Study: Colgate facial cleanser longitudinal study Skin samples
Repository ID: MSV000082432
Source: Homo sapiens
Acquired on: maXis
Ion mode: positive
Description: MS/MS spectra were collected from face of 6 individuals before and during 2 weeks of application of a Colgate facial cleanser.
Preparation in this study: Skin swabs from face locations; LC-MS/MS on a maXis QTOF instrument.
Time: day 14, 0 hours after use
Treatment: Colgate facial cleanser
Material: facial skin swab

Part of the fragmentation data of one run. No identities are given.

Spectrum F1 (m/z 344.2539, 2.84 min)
334.1771: 11
325.1059: 11
309.1640: 11
271.1270: 10
221.0366: 10
213.1630: 54
199.0616: 27
185.1663: 23
181.0480: 100
131.0481: 11

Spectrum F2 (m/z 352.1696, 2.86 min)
327.1720: 68
288.1879: 86
279.1003: 100
268.1316: 80
220.1401: 72
219.1105: 95
156.0758: 65
120.0958: 91
120.0778: 74
93.0724: 83

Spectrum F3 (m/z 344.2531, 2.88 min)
342.1841: 39
313.1920: 34
285.0860: 31
213.1584: 76
199.0594: 31
186.1733: 61
181.0484: 100
130.1244: 31
107.9642: 35
86.0969: 27

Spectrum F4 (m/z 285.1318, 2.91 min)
285.1317: 100
283.1815: 13
267.1957: 12
265.2584: 10
265.1448: 11
261.1394: 10
251.1265: 10
208.1435: 10
171.1294: 12
161.0780: 11

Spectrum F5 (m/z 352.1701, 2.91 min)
341.2784: 78
336.1743: 100
329.2110: 58
307.0912: 68
285.1683: 82
188.0719: 81
185.1340: 55
166.0847: 85
89.0570: 76
86.0980: 56

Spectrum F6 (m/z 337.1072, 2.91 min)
337.1051: 100
335.1805: 18
309.0945: 14
295.1855: 17
217.1586: 14
191.0737: 14
171.1012: 26
170.0834: 14
166.0854: 56
161.1133: 15

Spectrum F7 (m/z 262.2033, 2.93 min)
259.1425: 25
228.1680: 26
227.1619: 100
227.1196: 16
200.1209: 30
191.1451: 18
185.1129: 18
168.1341: 30
113.0961: 31
101.0614: 26

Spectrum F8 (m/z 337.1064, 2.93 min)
337.1095: 100
335.2593: 14
335.1561: 23
335.0987: 17
290.1701: 16
290.0266: 19
219.1000: 13
200.0666: 13
130.0523: 14
102.0568: 15

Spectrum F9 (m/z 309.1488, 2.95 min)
309.1484: 100
307.1494: 8
292.1393: 13
269.2829: 10
265.1625: 9
214.1552: 10
204.0945: 9
158.0928: 8
120.0759: 8
99.0867: 9

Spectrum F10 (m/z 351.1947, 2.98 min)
349.1786: 52
335.1353: 100
308.1945: 98
291.1600: 76
267.1361: 56
238.1545: 44
205.9846: 50
153.1296: 51
147.1083: 45
145.0762: 49

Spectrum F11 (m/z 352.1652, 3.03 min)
345.1792: 43
335.1422: 100
325.2022: 39
317.1483: 60
203.1318: 49
177.0623: 41
170.0640: 60
159.0908: 76
132.0842: 94
121.0395: 38

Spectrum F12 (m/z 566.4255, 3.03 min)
566.4268: 100
551.3870: 30
406.2841: 24
326.1689: 39
323.1264: 23
302.1602: 26
297.0943: 27
259.1229: 29
197.1350: 25
87.1040: 23

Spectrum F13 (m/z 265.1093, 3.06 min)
265.1076: 43
247.0979: 17
246.1910: 16
241.9454: 23
217.0899: 30
209.1200: 17
205.0860: 100
174.0683: 18
173.0622: 88
155.0554: 26

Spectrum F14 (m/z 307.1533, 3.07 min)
307.1541: 100
291.0974: 17
288.1423: 6
211.0821: 8
207.1211: 7
186.0849: 8
181.0538: 8
165.0686: 8
134.0485: 9
95.0874: 7

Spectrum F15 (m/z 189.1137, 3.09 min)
189.1131: 100
175.0398: 1
172.1084: 1
171.1033: 21
143.1040: 2
132.1075: 1
126.1021: 1
125.0951: 12
97.1039: 5
93.0734: 1

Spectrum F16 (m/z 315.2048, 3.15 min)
315.2014: 29
292.0540: 18
273.0120: 18
255.1712: 100
237.1592: 63
211.1354: 36
182.0905: 18
168.1360: 16
165.1304: 16
149.0594: 30

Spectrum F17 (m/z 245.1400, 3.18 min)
245.1412: 100
243.2359: 33
227.1309: 58
211.0977: 23
181.1277: 25
163.1106: 27
124.0923: 34
121.1024: 20
112.0408: 27
109.0961: 23

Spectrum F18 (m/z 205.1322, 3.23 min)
205.1345: 100
188.0662: 14
187.0893: 10
186.0565: 7
163.1186: 9

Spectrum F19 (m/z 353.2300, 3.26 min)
353.2309: 100
351.2080: 8
349.2541: 7
335.2139: 9
249.0412: 6
211.1145: 5
187.1096: 7
170.0028: 5
144.0846: 8
123.1191: 6

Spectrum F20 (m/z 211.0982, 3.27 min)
211.0971: 8
177.1263: 2
151.0682: 3
150.0638: 12
149.0612: 100
106.0380: 3
105.0349: 39
104.9869: 3
95.0905: 4

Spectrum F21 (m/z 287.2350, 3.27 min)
287.2365: 67
249.2236: 10
231.1137: 12
185.1719: 28
184.1706: 100
181.1196: 9
165.1272: 13
161.0930: 11
156.1012: 10
149.1374: 11

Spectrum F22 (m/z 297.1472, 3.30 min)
297.1512: 100
279.1630: 23
279.1309: 28
277.2184: 19
237.0871: 24
235.1478: 20
223.1663: 36
185.1058: 22
170.1130: 24
153.0889: 23

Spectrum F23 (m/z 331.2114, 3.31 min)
331.2111: 100
329.1918: 5
314.1903: 6
298.2074: 5
284.2259: 5
217.1596: 6
183.1012: 10
161.1385: 6
149.0575: 5
130.1077: 5

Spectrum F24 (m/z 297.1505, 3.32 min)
297.1512: 89
295.1607: 100
280.1955: 50
279.1319: 51
241.1753: 39
240.2399: 47
239.2520: 45
223.1700: 82
124.0266: 42
118.0988: 41

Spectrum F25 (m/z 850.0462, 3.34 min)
850.0557: 42
809.0092: 15
808.0010: 100
676.9664: 7
675.9890: 16
523.9572: 6
320.9233: 5
319.9305: 5
256.9726: 5
201.1324: 5

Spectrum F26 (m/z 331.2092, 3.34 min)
331.2095: 100
329.1926: 16
296.1707: 10
295.1831: 8
233.1285: 10
193.0492: 11
175.1539: 11
160.1659: 9
151.0758: 11
149.0643: 18

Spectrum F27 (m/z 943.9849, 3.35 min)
943.9982: 100
830.2896: 11
584.3237: 12
580.1905: 13
384.2366: 13
371.1339: 14
332.0713: 10
228.1393: 11
183.1437: 13
177.0931: 11

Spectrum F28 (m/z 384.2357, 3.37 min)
382.2189: 100
367.2409: 80
320.0422: 63
298.0823: 69
291.2026: 81
218.1352: 88
195.1140: 59
170.0615: 57
133.0925: 95
95.0664: 76

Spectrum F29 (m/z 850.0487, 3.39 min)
850.0490: 20
808.9913: 9
808.0038: 100
675.9899: 14
563.9739: 7
543.9604: 13
339.9385: 8
248.9153: 5
227.9255: 5
154.9991: 4

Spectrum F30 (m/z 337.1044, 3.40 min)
337.1086: 100
335.1399: 14
227.1264: 21
224.0663: 17
219.0980: 23
207.0295: 15
171.1353: 24
166.0985: 13
151.0974: 17
97.1047: 24

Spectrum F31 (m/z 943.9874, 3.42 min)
943.9870: 100
657.1835: 17
622.3034: 16
581.2899: 16
378.1275: 13
301.1228: 14
300.1035: 14
288.0619: 18
211.1750: 14
203.1146: 14

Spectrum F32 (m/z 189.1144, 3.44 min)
189.1123: 100
171.1361: 25
171.0982: 33
165.9601: 35
122.0629: 28
111.0802: 20
110.0731: 6

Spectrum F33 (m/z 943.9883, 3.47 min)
943.9930: 100
940.2875: 11
818.4439: 10
444.0333: 10
423.1662: 10
336.0721: 10
313.1887: 9
274.0927: 9
213.1288: 9
187.0736: 9

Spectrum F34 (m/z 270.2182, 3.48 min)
270.2159: 44
254.1763: 16
251.1420: 15
229.2231: 13
228.2128: 24
227.2090: 87
223.1001: 15
210.1876: 100
180.0701: 14
174.1018: 15

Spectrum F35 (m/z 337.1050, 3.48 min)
337.1091: 100
335.1807: 18
335.1421: 8
332.2182: 15
331.2140: 8
307.1882: 12
263.1685: 12
239.1688: 10
237.9827: 7
208.0364: 8

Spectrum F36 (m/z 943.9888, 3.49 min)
943.9837: 100
877.3206: 10
874.8052: 9
872.4163: 10
331.1349: 10
288.1166: 10
269.1784: 8
238.1221: 9
225.1120: 9
142.0776: 8

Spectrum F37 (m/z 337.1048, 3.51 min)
335.1884: 100
335.1429: 55
331.2185: 45
327.0225: 36
320.1818: 37
313.2090: 54
298.0750: 37
241.1912: 37
239.0354: 41
177.0934: 36

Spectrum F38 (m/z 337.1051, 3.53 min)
337.1075: 100
335.2468: 16
335.1873: 38
303.2366: 11
291.2059: 12
261.0674: 11
206.0804: 16
193.1185: 11
144.0705: 13
139.0441: 13

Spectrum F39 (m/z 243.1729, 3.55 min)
243.1694: 23
226.1401: 8
225.1504: 3
201.1699: 25
200.1639: 100
197.1305: 3
154.1223: 28
150.1319: 4
143.0980: 3
103.0750: 4

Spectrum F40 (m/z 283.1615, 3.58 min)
281.1759: 30
265.0612: 22
253.1667: 22
244.2449: 21
243.2298: 29
223.1319: 100
220.2064: 26
219.2148: 22
190.1235: 22
95.0852: 25

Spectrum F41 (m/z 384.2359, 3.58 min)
384.2412: 100
382.2654: 15
382.2193: 15
364.2472: 7
363.2520: 8
343.1800: 7
310.2171: 7
309.2034: 15
227.1577: 7
137.1064: 9

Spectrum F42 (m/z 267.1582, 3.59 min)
267.1546: 100
249.1507: 48
248.1344: 22
236.0987: 12
235.1377: 12
209.1125: 18
205.0868: 21
168.0770: 12
159.1230: 30
149.1305: 16

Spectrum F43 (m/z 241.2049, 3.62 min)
241.2032: 100
239.1741: 23
223.1993: 15
200.1709: 16
171.1407: 17
167.0368: 16
151.0720: 21
139.1070: 17
124.0836: 19
109.0650: 18

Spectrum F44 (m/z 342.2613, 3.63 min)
342.2588: 100
340.2191: 22
326.2313: 17
324.2172: 25
318.1913: 19
308.1935: 20
287.1501: 20
161.0614: 17
135.0798: 21
110.0579: 19

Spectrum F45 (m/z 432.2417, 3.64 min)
430.3296: 37
414.2181: 17
388.2641: 27
350.2552: 12
311.2257: 15
294.2149: 26
293.2120: 100
233.1250: 26
229.1925: 14
110.1072: 13

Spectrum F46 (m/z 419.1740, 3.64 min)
401.1547: 56
265.1068: 100
235.0959: 25
217.0842: 38
205.0877: 84
190.0673: 22
187.0770: 32
173.0632: 30
167.0729: 62
151.1225: 20

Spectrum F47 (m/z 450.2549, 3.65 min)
432.2453: 32
431.2175: 34
331.2493: 26
294.2206: 69
293.2131: 100
251.0842: 25
209.1644: 25
177.1344: 26
156.0777: 46
155.1089: 28

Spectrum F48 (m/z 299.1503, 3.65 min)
283.2755: 64
281.1729: 42
258.2491: 52
257.2539: 100
239.2350: 68
229.0792: 40
211.0764: 80
167.1431: 59
164.1013: 42
139.1093: 42

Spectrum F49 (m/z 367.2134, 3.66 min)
365.2232: 32
365.1907: 100
365.1464: 31
349.1936: 50
347.1578: 28
307.1874: 30
239.1237: 32
183.1049: 67
175.1360: 36
141.0957: 34

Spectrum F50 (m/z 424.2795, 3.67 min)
378.2812: 93
331.0987: 61
253.1930: 58
245.1928: 57
184.0795: 59
179.1578: 63
171.1313: 81
165.0631: 63
158.1301: 56
137.0940: 100

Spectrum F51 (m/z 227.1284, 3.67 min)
227.1299: 100
210.1228: 18
209.1183: 19
207.0657: 11
200.0757: 13
164.1538: 16
164.1186: 14
163.1115: 28
146.1028: 10
127.1133: 11

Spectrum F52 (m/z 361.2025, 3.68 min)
361.2031: 100
306.2131: 15
301.2022: 13
231.1070: 14
197.1247: 13
187.0881: 19
175.0710: 15
171.1636: 12
113.0332: 15
85.0419: 14

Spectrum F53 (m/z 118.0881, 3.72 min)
118.1972: 3
118.0853: 100
118.0519: 23

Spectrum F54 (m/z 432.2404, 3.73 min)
432.2457: 100
311.2220: 53
232.1040: 30
211.1329: 31
194.1001: 32
191.1483: 30
173.1178: 76
155.1050: 35
153.0901: 30
139.1194: 43

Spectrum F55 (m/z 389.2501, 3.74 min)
389.2491: 100
352.2316: 7
299.1859: 8
295.2393: 6
283.1616: 7
260.1649: 7
233.8999: 6
226.1684: 7
189.0480: 7
185.1297: 7

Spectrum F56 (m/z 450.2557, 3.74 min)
357.2504: 53
311.2267: 60
293.2098: 47
244.1682: 55
244.0258: 43
215.0387: 48
209.0385: 54
198.0550: 45
187.1512: 43
173.1177: 100

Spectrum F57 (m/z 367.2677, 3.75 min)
365.2223: 100
365.1334: 74
348.2214: 61
305.1820: 51
262.1408: 74
233.1712: 65
199.1353: 52
195.0998: 89
179.0701: 49
117.0945: 45

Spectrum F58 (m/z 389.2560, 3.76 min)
389.2517: 100
387.2466: 35
387.1673: 12
354.2671: 64
336.2527: 16
321.1645: 15
308.2479: 17
225.1627: 16
149.0271: 21
121.1010: 14

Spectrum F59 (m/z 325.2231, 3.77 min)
325.2253: 100
313.2232: 24
306.2134: 42
255.1757: 24
248.1835: 40
247.1795: 83
233.1661: 29
232.1539: 22
187.1502: 38
179.1389: 23

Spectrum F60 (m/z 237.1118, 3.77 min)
237.1094: 100
221.2312: 2
205.1329: 10
181.1534: 3
135.1171: 10

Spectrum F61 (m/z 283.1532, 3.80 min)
283.1495: 100
281.2236: 10
269.1973: 11
267.1611: 7
199.1654: 8
171.1194: 10
129.1068: 10
115.0707: 9
97.1034: 13
95.0866: 8

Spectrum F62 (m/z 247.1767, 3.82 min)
187.1529: 100
171.0820: 60
124.0839: 15
110.1040: 60

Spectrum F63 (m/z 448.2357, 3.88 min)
431.3347: 27
430.2176: 28
400.3009: 32
309.2047: 35
291.1983: 100
275.1480: 28
227.1293: 35
225.1060: 39
217.1452: 31
165.0901: 50

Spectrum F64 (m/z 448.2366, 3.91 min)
446.2567: 24
387.2452: 38
309.2098: 44
295.1837: 23
291.1949: 100
198.1356: 21
166.0999: 22
163.1089: 21
133.0852: 22
80.9481: 20

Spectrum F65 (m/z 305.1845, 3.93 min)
305.1832: 25
287.2085: 7
251.1898: 6
246.1580: 11
245.1504: 100
189.0601: 7
187.1461: 7
138.0697: 9
129.0596: 6
115.0432: 8

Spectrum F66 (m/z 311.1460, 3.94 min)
311.1505: 100
293.2236: 53
255.1060: 28
197.0280: 23
181.1862: 27
181.1202: 23
177.0628: 23
173.1212: 27
167.0753: 24
151.0785: 55

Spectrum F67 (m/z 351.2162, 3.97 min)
351.2115: 100
349.2668: 18
349.1956: 45
309.0821: 14
298.1959: 15
177.0920: 13
173.0387: 17
133.1019: 14
99.0500: 12
95.0505: 15

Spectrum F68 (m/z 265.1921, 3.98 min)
265.1959: 100
231.0971: 29
221.1718: 27
205.1660: 51
189.1533: 27
187.1520: 50
161.1300: 29
152.0702: 39
110.0948: 29
105.0697: 27

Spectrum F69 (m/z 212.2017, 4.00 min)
212.2030: 100
175.1147: 5
155.1388: 6
147.1232: 7
109.1000: 13
95.0866: 7

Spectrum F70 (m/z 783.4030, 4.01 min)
783.3953: 100
672.7813: 13
621.3333: 44
459.2910: 13
380.0812: 13
355.1346: 14
326.1347: 15
250.0871: 17
177.0612: 17
95.0515: 13

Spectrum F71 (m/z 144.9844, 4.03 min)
144.9834: 100
121.9713: 11
93.0368: 11

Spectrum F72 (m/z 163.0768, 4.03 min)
163.1459: 7
163.0756: 100
163.0499: 13
162.1014: 17

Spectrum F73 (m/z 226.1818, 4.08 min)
226.1848: 100
209.1204: 11
196.0984: 9
190.1524: 6
180.1813: 9
174.1434: 7
111.0780: 8
105.0397: 10
99.0469: 10
95.0885: 6

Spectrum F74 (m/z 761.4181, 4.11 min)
438.3144: 42
437.3095: 94
421.2918: 31
420.3005: 57
419.3066: 100
402.2985: 36
401.2869: 86
383.2846: 68
165.0734: 30
147.0645: 25

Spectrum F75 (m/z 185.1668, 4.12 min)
185.1673: 43
168.0641: 10
163.1136: 18
145.1024: 13
143.1640: 29
142.1606: 100
95.0176: 12

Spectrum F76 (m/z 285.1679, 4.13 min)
285.1663: 100
266.2452: 25
243.2337: 57
225.2170: 31
225.1136: 22
201.1601: 25
181.1607: 19
151.1474: 23
145.0490: 25
115.0779: 23

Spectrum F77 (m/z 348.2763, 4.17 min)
348.2789: 50
328.2318: 46
295.2273: 100
277.2192: 42
230.1742: 32
195.1377: 37
189.1144: 40
173.1241: 63
155.1095: 43
141.1211: 27

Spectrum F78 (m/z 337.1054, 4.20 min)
335.2114: 100
335.1854: 94
279.2017: 89
259.1660: 94
257.1618: 95
250.7942: 80
249.0803: 89
157.0978: 83
108.9951: 72
99.0438: 67

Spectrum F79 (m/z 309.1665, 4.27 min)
309.1671: 100
229.7716: 12
177.1326: 11
164.1201: 12
161.0939: 13
129.0891: 16
119.0842: 12
111.0834: 14
105.0674: 15
99.0759: 16

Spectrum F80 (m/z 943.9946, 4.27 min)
944.0040: 100
771.0540: 15
675.4195: 13
645.3464: 15
521.7924: 12
221.0770: 11
200.0982: 12
195.0699: 16
187.1414: 12
110.0684: 14

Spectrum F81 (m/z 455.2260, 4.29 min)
455.2296: 100
453.2264: 5
318.2040: 4
261.1485: 6
241.1315: 6
240.1288: 11
239.1253: 100
211.0938: 7
189.1139: 4
95.0589: 4

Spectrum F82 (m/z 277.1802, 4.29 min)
218.1479: 44
217.1414: 100
205.1032: 42
199.1290: 35
183.1814: 41
171.1371: 50
166.0908: 43
153.0939: 28
141.0967: 37
125.0988: 96

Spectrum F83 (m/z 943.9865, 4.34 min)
598.2789: 88
511.2501: 72
501.2970: 99
482.5659: 76
366.2247: 83
329.1118: 80
310.1168: 79
267.1620: 100
243.1388: 84
108.0494: 71

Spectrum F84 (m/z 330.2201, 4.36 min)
330.2208: 100
328.2431: 38
314.2677: 46
257.2065: 25
249.1580: 29
169.1234: 24
167.1048: 23
166.0627: 30
149.0501: 51
125.0556: 25

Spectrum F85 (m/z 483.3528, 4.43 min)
481.2865: 24
481.2458: 12
251.1909: 16
233.1732: 43
176.1337: 14
175.1333: 80
167.0778: 15
117.0917: 100
101.0953: 15
97.0665: 11

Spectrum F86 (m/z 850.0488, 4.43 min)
850.0469: 35
808.9982: 16
808.0011: 100
689.3450: 20
675.9960: 8
579.1143: 8
563.9597: 11
457.2706: 9
377.0705: 10
243.0534: 10

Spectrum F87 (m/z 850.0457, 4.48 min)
850.0432: 42
808.9966: 15
807.9987: 100
675.9840: 10
635.2687: 6
543.9669: 11
523.9540: 13
431.9432: 6
319.9299: 8
289.1061: 6

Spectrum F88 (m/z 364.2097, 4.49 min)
364.2147: 100
345.1273: 29
342.1798: 31
319.1588: 32
317.1900: 29
314.3018: 30
280.1470: 40
232.1765: 30
185.0998: 26
164.9943: 38

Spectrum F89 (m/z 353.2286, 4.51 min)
353.2283: 100
351.2150: 46
345.2052: 12
308.2811: 12
291.2564: 16
273.1782: 17
245.1225: 12
224.1608: 12
193.0730: 21
111.0826: 17

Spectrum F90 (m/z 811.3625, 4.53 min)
539.1215: 79
521.1111: 40
503.1007: 32
377.0713: 54
360.0663: 21
359.0581: 90
244.0570: 24
243.0499: 100
233.0290: 79
215.0211: 27

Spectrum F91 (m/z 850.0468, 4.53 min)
850.0522: 39
809.0018: 14
807.9987: 100
676.9827: 7
675.9833: 18
635.2896: 11
339.9432: 7
319.9360: 6
299.9293: 7
297.9319: 7

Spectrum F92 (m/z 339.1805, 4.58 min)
339.1808: 100
337.1011: 39
329.1997: 18
277.2046: 17
207.1531: 18
203.1568: 15
125.0975: 20
123.0595: 16
119.0842: 15
117.0540: 18

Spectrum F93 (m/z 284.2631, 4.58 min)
284.2612: 55
267.2426: 13
266.2503: 100
254.2415: 12
236.2342: 14
156.0740: 20
124.0434: 10
107.0789: 13
99.0869: 14
95.0845: 10

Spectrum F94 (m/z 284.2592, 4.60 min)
284.2609: 51
267.2650: 10
266.2511: 100
264.2325: 20
248.2376: 11
246.2238: 16
236.2404: 27
214.1918: 11
211.1183: 10
129.0616: 9

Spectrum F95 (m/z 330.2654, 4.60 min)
330.2679: 100
294.2559: 8
288.2429: 8
285.1877: 8
270.2504: 9
257.2303: 7
240.2368: 12
187.1754: 8
176.1232: 9
138.1247: 8

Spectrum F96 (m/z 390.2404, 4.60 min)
390.2417: 100
346.2434: 6
345.2301: 7
344.2323: 16
324.2271: 4
313.1892: 5
234.1798: 5
215.1310: 5
145.0262: 6
127.0854: 5

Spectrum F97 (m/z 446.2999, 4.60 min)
446.3021: 100
400.3015: 7
372.2193: 6
265.1502: 8
259.1280: 6
240.2360: 18
206.0449: 7
173.1150: 5
129.1025: 7
112.0911: 8

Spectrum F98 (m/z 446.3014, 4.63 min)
446.2988: 100
412.2832: 27
387.2870: 16
369.1977: 17
339.2335: 18
281.0909: 34
257.1511: 21
195.0320: 20
158.1146: 18
109.1036: 24

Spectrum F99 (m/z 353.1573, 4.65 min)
353.1559: 100
351.2202: 27
351.1091: 12
334.2180: 13
251.2027: 15
240.2365: 16
233.1570: 11
165.1303: 11
156.0840: 11
110.0719: 16

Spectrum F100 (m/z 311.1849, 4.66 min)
311.1852: 100
309.2079: 8
293.1719: 10
277.2203: 10
276.2039: 9
271.1994: 7
239.2343: 10
207.1715: 8
151.0815: 10
129.0565: 8
